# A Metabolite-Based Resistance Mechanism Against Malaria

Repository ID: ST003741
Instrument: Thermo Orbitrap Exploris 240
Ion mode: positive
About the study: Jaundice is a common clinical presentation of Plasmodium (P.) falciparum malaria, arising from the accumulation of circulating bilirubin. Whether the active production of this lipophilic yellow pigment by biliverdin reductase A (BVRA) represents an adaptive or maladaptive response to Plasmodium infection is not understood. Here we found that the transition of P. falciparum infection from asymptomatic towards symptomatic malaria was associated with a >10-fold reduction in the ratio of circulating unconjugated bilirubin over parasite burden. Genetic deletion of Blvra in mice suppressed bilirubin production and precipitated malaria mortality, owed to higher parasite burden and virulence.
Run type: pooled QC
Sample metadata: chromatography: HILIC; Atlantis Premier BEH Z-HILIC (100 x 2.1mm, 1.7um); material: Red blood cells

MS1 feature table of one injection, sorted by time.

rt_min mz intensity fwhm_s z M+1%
7.41 189.1231 7.8e4 11 - -
7.43 157.1334 7.1e4 25 - -
7.44 215.1387 3.3e5 6 1 9
7.44 115.1228 3.2e5 10 - -
7.44 139.1228 3.0e5 80 1 10
7.44 143.1541 9.3e4 22 - -
7.46 182.1649 1.2e5 30 1 10
7.46 125.9376 1.1e5 8 - -
7.47 305.1478 2.8e5 4 1 13
7.47 184.1806 1.7e5 35 - -
7.47 114.0912 1.1e5 37 - -
7.47 112.0949 1.0e5 76 - -
7.49 146.1650 3.0e5 6 - -
7.49 122.9240 2.4e5 5 - -
7.49 102.1275 1.8e5 41 - -
7.49 368.2192 1.7e5 10 1 22
7.49 246.0161 1.7e5 6 - -
7.49 258.8990 7.4e4 4 - -
7.50 83.0602 1.8e5 26 - -
7.50 230.1515 1.7e5 5 - -
7.50 189.0521 1.2e5 9 - -
7.50 246.1083 7.9e4 7 - -
7.50 210.1962 7.7e4 25 - -
7.50 248.0135 7.6e4 5 - -
7.50 70.0650 7.3e4 12 - -
7.52 233.0783 4.3e5 9 1 14
7.52 102.0912 2.3e5 5 - -
7.52 76.0391 1.3e5 75 - -
7.52 85.0282 1.0e5 5 - -
7.52 289.1407 8.2e4 9 - -
7.53 277.1044 5.4e5 10 - -
7.53 140.9946 2.7e5 5 - -
7.53 202.1434 2.5e5 6 1 11
7.53 284.0293 9.5e4 5 - -
7.53 401.2657 7.1e4 11 - -
7.55 190.1435 2.3e5 7 1 8
7.55 165.0543 1.9e5 7 1 14
7.55 321.1305 1.7e5 13 1 14
7.55 365.1566 9.1e4 11 - -
7.55 241.1478 8.3e4 26 - -
7.55 459.3075 7.9e4 17 1 38
7.56 188.1010 4.5e5 9 1 5
7.58 530.2812 2.3e5 7 1 27
7.58 264.0127 1.3e5 12 - -
7.58 347.1825 7.1e4 32 - -
7.60 257.9926 6.1e5 12 - -
7.60 123.9275 2.0e5 4 - -
7.60 568.2366 8.3e4 7 - -
7.61 60.3037 1.1e5 5 - -
7.63 222.9403 2.1e5 6 - -
7.63 260.8962 1.3e5 5 - -
7.63 344.8573 8.3e4 5 - -
7.64 206.8779 1.1e5 12 - -
7.64 292.8333 7.6e4 3 - -
7.66 300.0840 3.2e5 5 - -
7.66 425.9150 1.5e5 12 1 25
7.66 190.9117 1.2e5 28 - -
7.67 341.9537 1.0e5 12 - -
7.67 166.9505 9.1e4 13 - -
7.67 259.9907 8.3e4 13 - -
7.67 509.8761 7.4e4 14 - -
7.69 274.8730 4.6e5 30 1 6
7.69 230.0786 3.3e5 6 1 11
7.69 290.8553 3.1e5 9 - -
7.69 206.8791 1.7e5 8 - -
7.69 881.5738 1.1e5 8 - -
7.69 464.7633 8.8e4 10 - -
7.69 296.8410 6.9e4 11 - -
7.70 290.8362 4.3e5 9 - -
7.70 122.9216 3.4e5 11 - -
7.70 294.8489 2.2e5 9 - -
7.70 144.1017 1.6e5 5 - -
7.70 206.8907 1.4e5 10 - -
7.70 292.8342 1.3e5 8 - -
7.70 836.5945 1.3e5 7 - -
7.70 290.8607 1.1e5 10 - -
7.70 122.9283 9.6e4 7 - -
7.70 290.8641 8.1e4 8 - -
7.70 374.7924 7.4e4 6 - -
7.70 542.7034 7.0e4 8 - -
7.72 630.6876 5.7e5 8 1 10
7.72 798.6104 3.0e5 8 1 10
7.72 442.7954 2.0e5 28 - -
7.72 280.8181 1.9e5 19 - -
7.72 182.0575 1.8e5 6 - -
7.72 358.8341 1.7e5 30 - -
7.72 837.5936 1.4e5 10 - -
7.72 87.0439 1.4e5 6 - -
7.72 69.6328 1.3e5 8 - -
7.72 292.8363 1.0e5 8 - -
7.72 528.7546 8.8e4 21 - -
7.72 444.7934 6.9e4 22 - -
7.73 878.5751 5.4e5 8 1 39
7.73 714.6489 4.5e5 8 1 10
7.73 378.8042 4.4e5 8 1 6
7.73 60.3037 3.6e5 8 - -
7.73 210.8818 3.6e5 11 - -
7.73 126.9205 2.1e5 12 - -
7.73 81.9876 2.1e5 15 - -
7.73 838.5928 2.0e5 8 1 33
7.73 882.5715 1.7e5 8 - -
7.73 86.0599 1.5e5 5 - -
7.73 60.5258 1.5e5 8 - -
7.73 88.0755 1.1e5 6 - -
7.73 177.1311 1.1e5 7 - -
7.73 72.7122 1.0e5 10 - -
7.73 282.8156 9.8e4 15 - -
7.73 448.7404 7.5e4 11 - -
7.73 195.1224 7.0e4 15 - -
7.75 112.8955 2.2e5 15 - -
7.75 503.3337 7.2e4 24 - -
7.75 114.8926 6.8e4 17 - -
7.81 132.1017 5.7e5 34 1 6
7.83 289.1408 8.5e4 14 - -
7.84 214.0837 2.7e5 8 1 8
7.84 156.0419 1.6e5 15 - -
7.84 526.7565 1.6e5 20 - -
7.84 610.7178 1.1e5 20 - -
7.84 694.6789 7.4e4 15 - -
7.84 357.2397 6.6e4 21 1 28
7.86 177.1312 5.7e5 9 1 4
7.86 233.0783 4.3e5 21 1 10
7.86 210.0888 7.7e4 24 - -
7.86 74.0949 6.8e4 14 - -
7.87 116.0704 2.9e5 32 1 6
7.87 160.1806 6.8e4 30 - -
7.89 190.1435 8.6e4 9 - -
7.91 315.1564 7.5e4 24 - -
7.91 103.0388 7.1e4 8 - -
7.92 256.0813 8.9e4 8 - -
7.92 266.1514 8.3e4 30 1 16
7.94 368.2193 2.2e5 30 - -
7.94 189.0521 1.9e5 25 1 8
7.94 202.1435 9.2e4 16 - -
7.95 194.1173 5.7e5 22 - -
7.97 118.0861 6.0e5 12 - -
7.97 146.1650 5.6e5 31 - -
7.98 264.8442 8.1e4 16 - -
8.00 113.1071 3.9e5 14 - -
8.00 182.0575 1.3e5 11 - -
8.00 166.0860 7.6e4 20 - -
8.01 258.8990 8.6e4 25 - -
8.03 118.0861 6.1e5 21 1 6
8.03 230.0786 4.9e5 7 1 8
8.03 117.1384 1.1e5 30 - -
8.05 130.1588 4.0e5 33 - -
8.05 616.1756 1.0e5 31 1 42
8.05 198.0637 7.3e4 28 - -
8.08 113.1071 4.4e5 27 1 7
8.08 88.0755 2.6e5 28 - -
8.08 146.1174 6.9e4 33 - -
8.08 166.0859 6.7e4 5 - -
8.11 196.1806 1.1e5 6 - -
8.11 112.0948 1.0e5 33 - -
8.12 306.1511 9.3e4 21 - -
8.14 188.1278 9.2e4 32 - -
8.15 260.1060 1.4e5 11 - -
8.17 293.0630 2.9e5 5 1 12
8.17 324.0775 9.2e4 8 1 19
8.20 263.0823 5.2e5 9 1 7
8.20 194.1172 5.2e5 4 - -
8.20 184.9853 2.6e5 30 1 8
8.20 74.0949 8.7e4 16 - -
8.21 185.9831 3.0e5 30 - -
8.21 225.1265 6.7e4 28 - -
8.23 72.0807 2.9e5 33 - -
8.23 231.1700 1.0e5 13 - -
8.23 173.0782 7.0e4 14 - -
8.25 307.1432 3.0e5 21 - -
8.25 186.9807 1.1e5 30 - -
8.25 494.8107 7.6e4 5 - -
8.26 214.0837 1.8e5 7 - -
8.26 102.1275 1.7e5 33 1 8
8.26 114.0911 1.4e5 33 - -
8.26 198.1097 9.9e4 6 - -
8.26 300.2013 9.6e4 35 - -
8.26 97.0758 8.3e4 32 - -
8.28 64.0157 2.0e5 29 - -
8.28 210.1962 7.4e4 33 - -
8.28 103.1228 7.1e4 29 - -
8.29 115.1228 4.0e5 31 1 6
8.29 139.1228 3.0e5 42 - -
8.29 88.0755 2.9e5 6 - -
8.29 184.1805 2.3e5 31 - -
8.29 195.1226 2.3e5 33 - -
8.29 182.1649 1.7e5 32 1 10
8.29 100.1119 1.6e5 32 - -
8.29 143.1541 1.2e5 32 - -
8.29 217.1043 9.4e4 17 - -
8.29 157.1333 8.6e4 32 - -
8.29 156.1493 8.0e4 28 - -
8.29 240.1803 7.5e4 19 - -
8.31 194.1172 5.7e5 7 - -
8.31 162.1122 3.0e5 7 - -
8.31 239.1486 2.5e5 30 - -
8.31 112.8955 2.0e5 4 - -
8.31 375.3211 1.9e5 3 - -
8.31 168.0686 1.8e5 4 - -
8.31 90.0911 1.3e5 40 - -
8.31 96.9215 1.3e5 4 - -
8.31 256.1752 1.1e5 31 - -
8.31 440.2497 1.0e5 19 1 38
8.31 136.0616 9.8e4 111 - -
8.31 228.1955 9.1e4 20 - -
8.31 273.1383 8.6e4 5 - -
8.31 393.3385 8.5e4 3 - -
8.31 166.0859 7.9e4 19 - -
8.31 70.0650 7.4e4 112 - -
8.32 262.1281 2.2e5 4 - -
8.32 261.1441 2.0e5 15 - -
8.32 160.0966 1.8e5 7 - -
8.32 733.9950 9.3e4 6 - -
8.32 170.1173 7.6e4 41 - -
8.32 731.9979 7.5e4 6 - -
8.32 735.9920 7.5e4 6 - -
8.36 285.0466 2.8e5 6 - -
8.36 552.0592 7.9e4 6 - -
8.37 717.0597 5.3e5 6 1 6
8.37 709.0716 5.3e5 6 1 8
8.37 338.0498 1.9e5 6 - -
8.37 287.0436 1.9e5 6 - -
8.37 283.0495 1.8e5 6 - -
8.37 340.0467 1.6e5 6 - -
8.37 177.0432 1.5e5 6 - -
8.37 179.0403 1.5e5 6 - -
8.37 707.0746 1.2e5 6 - -
8.37 336.0527 9.5e4 6 - -
8.37 553.0579 7.3e4 6 - -
8.37 342.0438 7.1e4 6 - -
8.37 721.0538 6.8e4 6 - -
8.39 132.1017 3.6e5 12 - -
8.39 160.0966 9.0e4 5 - -
8.40 80.9475 1.1e5 4 - -
8.42 82.9445 2.0e5 4 - -
8.42 718.0208 1.6e5 4 - -
8.42 720.0181 1.2e5 4 - -
8.42 716.0239 1.2e5 4 - -
8.42 714.0272 7.1e4 4 - -
8.42 722.0151 6.9e4 4 - -
8.43 90.9760 2.3e5 4 - -
8.45 258.8174 1.5e5 4 - -
8.45 96.9216 9.6e4 8 - -
8.46 316.7759 5.9e5 4 - -
8.46 324.8078 5.6e5 4 - -
8.46 430.6960 5.2e5 3 - -
8.46 312.7819 4.8e5 4 - -
8.46 432.6930 4.7e5 3 - -
8.46 256.8204 3.4e5 5 - -
8.46 326.8048 3.0e5 4 - -
8.46 140.9033 2.8e5 4 - -
8.46 254.8233 2.7e5 4 - -
8.46 434.6901 2.4e5 3 - -
8.46 200.8589 2.4e5 4 - -
8.46 428.6990 2.3e5 3 - -
8.46 372.7374 2.0e5 3 - -
8.46 374.7344 1.9e5 3 - -
8.46 318.7730 1.7e5 4 - -
8.46 492.6488 1.7e5 3 - -
8.46 121.9742 1.3e5 5 - -
8.46 370.7403 1.1e5 3 - -
8.46 443.3336 6.7e4 12 - -
8.48 332.8395 6.4e5 4 - -
8.48 468.8140 6.0e5 4 - -
8.48 276.8779 5.9e5 5 - -
8.48 470.8110 5.3e5 5 - -
8.48 392.7952 4.6e5 4 - -
8.48 322.8107 4.5e5 3 - -
8.48 390.7980 3.5e5 4 - -
8.48 104.0704 3.3e5 7 - -
8.48 105.0421 3.0e5 4 - -
8.48 404.8209 2.6e5 3 - -
8.48 394.7921 2.5e5 4 - -
8.48 173.0781 2.2e5 9 - -
8.48 150.9321 2.1e5 6 - -
8.48 472.8078 2.1e5 3 - -
8.48 266.8492 2.0e5 4 - -
8.48 336.8335 1.8e5 4 - -
8.48 210.8877 1.7e5 5 - -
8.48 264.8521 1.6e5 4 - -
8.48 250.1773 1.6e5 14 - -
8.48 278.8749 1.2e5 3 - -
8.48 429.3178 9.7e4 11 - -
8.48 341.2657 8.9e4 13 - -
8.48 334.3374 7.2e4 70 - -
8.49 548.8269 5.8e5 5 - -
8.49 536.8012 4.8e5 4 - -
8.49 538.7982 4.1e5 4 - -
8.49 606.7855 3.5e5 4 - -
8.49 604.7885 3.1e5 4 - -
8.49 672.7758 2.5e5 4 - -
8.49 674.7727 1.8e5 6 - -
8.49 414.8495 1.7e5 5 - -
8.49 482.8365 1.6e5 4 - -
8.49 346.8624 1.5e5 5 - -
8.49 742.7603 1.4e5 4 - -
8.49 305.1565 1.3e5 16 - -
8.49 808.7506 8.7e4 3 - -
8.51 614.8172 5.8e5 6 1 17
8.51 682.8044 5.2e5 5 - -
8.51 750.7918 3.2e5 5 - -
8.51 684.8016 2.8e5 5 - -
8.51 818.7790 2.1e5 4 - -
8.51 752.7888 1.5e5 6 - -
8.51 820.7761 1.3e5 5 - -
8.51 135.0026 1.2e5 7 - -
8.51 270.9774 1.2e5 7 - -
8.51 550.8237 1.1e5 4 - -
8.51 886.7654 9.6e4 5 - -
8.51 618.8111 7.8e4 5 - -
8.51 82.0261 6.6e4 10 - -
8.52 760.8205 5.5e5 7 1 21
8.52 828.8077 3.2e5 7 1 25
8.52 132.0030 2.4e5 7 - -
8.52 896.7952 1.6e5 6 - -
8.52 867.8158 8.3e4 6 - -
8.52 872.8305 8.1e4 6 - -
8.52 146.0810 7.4e4 67 - -
8.52 162.0759 6.7e4 71 - -
8.52 129.1384 6.7e4 14 - -
8.54 838.8364 4.3e5 7 1 16
8.54 62.9879 1.1e5 6 - -
8.54 65.0127 8.6e4 8 - -
8.54 765.8340 7.7e4 6 1 58
8.54 794.8140 6.9e4 5 1 53
8.56 242.9250 2.6e5 20 - -
8.56 833.8218 1.1e5 5 1 46
8.56 310.9124 8.9e4 15 - -
8.56 804.8432 7.3e4 5 - -
8.56 799.8281 7.2e4 6 - -
8.56 393.2091 7.0e4 9 - -
8.56 166.0857 6.9e4 7 - -
8.57 261.1304 5.1e5 16 1 12
8.57 349.8915 1.0e5 17 - -
8.59 82.9449 3.3e5 6 - -
8.59 115.1227 2.6e5 5 - -
8.59 273.1669 9.8e4 20 - -
8.59 331.2086 9.3e4 17 - -
8.59 349.1827 6.8e4 11 - -
8.62 217.1043 4.7e5 13 1 8
8.62 173.0781 3.1e5 8 1 6
8.62 250.0408 2.6e5 7 1 10
8.62 299.1824 8.3e4 22 - -
8.62 417.8788 7.1e4 14 - -
8.63 132.1017 4.3e5 19 - -
8.63 146.1650 4.2e5 24 - -
8.63 215.1250 8.4e4 16 - -
8.63 514.8742 7.3e4 13 - -
8.65 144.1017 4.3e5 7 1 9
8.65 446.8869 9.0e4 16 - -
8.66 194.1173 5.0e5 21 - -
8.66 378.8997 1.1e5 16 - -
8.68 103.1228 7.2e4 21 - -
8.70 232.8963 9.1e4 16 - -
8.70 231.1700 7.6e4 8 - -
8.73 184.1805 2.5e5 31 - -
8.74 261.1442 3.9e5 7 1 11
8.74 368.2192 8.8e4 19 - -
8.76 305.1478 3.7e5 11 1 13
8.76 130.1589 3.7e5 32 - -
8.77 115.1228 4.7e5 15 - -
8.77 143.1541 1.4e5 64 - -
8.77 112.0948 1.0e5 62 - -
8.77 69.0446 7.8e4 63 - -
8.80 184.9852 2.6e5 13 1 8
8.80 187.1074 1.9e5 6 - -
8.80 182.1649 1.9e5 29 - -
8.80 144.1381 7.7e4 61 - -
8.80 145.1697 7.1e4 62 - -
8.82 113.1071 4.4e5 26 - -
8.82 245.1064 3.2e5 10 1 11
8.82 72.0807 2.8e5 29 - -
8.82 117.1384 1.1e5 60 - -
8.82 274.0853 1.1e5 11 1 12
8.83 118.0860 4.5e5 16 1 7
8.85 230.0955 6.5e5 8 1 12
8.85 233.0783 6.8e4 48 - -
8.87 283.0622 8.6e4 6 - -
8.88 176.0292 1.6e5 9 - -
8.88 267.0883 9.8e4 6 - -
8.90 278.1231 1.0e5 12 - -
8.91 115.1228 4.5e5 6 - -
8.91 133.0735 3.6e5 4 - -
8.91 185.9831 2.8e5 19 - -
8.91 126.0548 9.5e4 96 - -
8.91 438.3784 6.8e4 61 - -
8.93 86.0599 9.3e4 10 - -
8.96 268.1037 8.8e4 232 - -
8.97 406.1314 1.9e5 9 1 18
8.97 422.1054 1.1e5 9 - -
8.97 616.1757 1.1e5 58 - -
8.97 460.1609 9.2e4 10 - -
8.97 482.4045 7.2e4 61 - -
8.97 537.2006 6.7e4 7 - -
8.99 132.0663 5.6e5 8 - -
8.99 132.0729 3.6e5 9 - -
8.99 132.0719 2.4e5 8 - -
8.99 152.0218 2.3e5 10 - -
8.99 116.0704 2.0e5 59 - -
8.99 167.1540 1.5e5 77 1 17
8.99 247.1398 1.4e5 10 1 18
